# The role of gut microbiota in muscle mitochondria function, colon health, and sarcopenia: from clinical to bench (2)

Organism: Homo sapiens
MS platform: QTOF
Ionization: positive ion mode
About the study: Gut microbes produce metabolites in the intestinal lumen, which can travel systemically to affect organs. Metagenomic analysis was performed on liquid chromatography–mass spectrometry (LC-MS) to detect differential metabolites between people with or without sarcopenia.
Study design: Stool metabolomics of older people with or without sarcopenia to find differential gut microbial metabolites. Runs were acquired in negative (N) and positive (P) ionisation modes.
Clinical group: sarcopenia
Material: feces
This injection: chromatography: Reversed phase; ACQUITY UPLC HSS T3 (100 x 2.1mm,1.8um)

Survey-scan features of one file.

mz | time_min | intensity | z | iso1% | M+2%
469.256 | 6.10 | 9.9e2 | - | - | -
467.263 | 6.10 | 7.9e2 | - | - | -
335.258 | 6.10 | 6.5e2 | - | - | -
449.251 | 6.10 | 4.5e2 | - | - | -
395.279 | 6.10 | 3.8e2 | - | - | -
255.159 | 6.10 | 3.5e2 | - | - | -
235.169 | 6.11 | 1.2e3 | - | - | -
489.245 | 6.11 | 9.0e2 | - | - | -
295.190 | 6.11 | 4.4e2 | - | - | -
301.155 | 6.12 | 5.9e2 | - | - | -
283.190 | 6.12 | 5.4e2 | - | - | -
253.180 | 6.12 | 3.4e2 | - | - | -
211.133 | 6.12 | 2.9e2 | - | - | -
529.889 | 6.12 | 2.9e2 | - | - | -
363.180 | 6.12 | 2.5e2 | - | - | -
247.172 | 6.13 | 9.4e2 | - | - | -
385.342 | 6.13 | 8.3e2 | - | - | -
225.148 | 6.13 | 4.5e2 | - | - | -
427.266 | 6.13 | 2.9e2 | - | - | -
481.087 | 6.14 | 4.2e2 | - | - | -
107.070 | 6.14 | 3.7e2 | - | - | -
421.306 | 6.15 | 7.7e2 | - | - | -
443.288 | 6.15 | 4.8e2 | - | - | -
221.153 | 6.15 | 3.6e2 | - | - | -
293.172 | 6.16 | 3.5e2 | - | - | -
229.140 | 6.16 | 2.8e2 | - | - | -
300.159 | 6.17 | 1.0e3 | - | - | -
333.264 | 6.17 | 5.6e2 | - | - | -
297.242 | 6.17 | 5.2e2 | - | - | -
298.144 | 6.17 | 3.7e2 | - | - | -
279.232 | 6.18 | 4.6e2 | - | - | -
298.274 | 6.21 | 9.6e2 | - | - | -
345.179 | 6.21 | 5.6e2 | - | - | -
529.888 | 6.21 | 2.9e2 | - | - | -
333.181 | 6.22 | 1.8e3 | 1 | 22 | -
222.170 | 6.22 | 9.4e2 | - | - | -
306.086 | 6.22 | 4.9e2 | - | - | -
287.134 | 6.22 | 4.3e2 | - | - | -
407.240 | 6.22 | 2.9e2 | - | - | -
89.060 | 6.23 | 8.3e2 | - | - | -
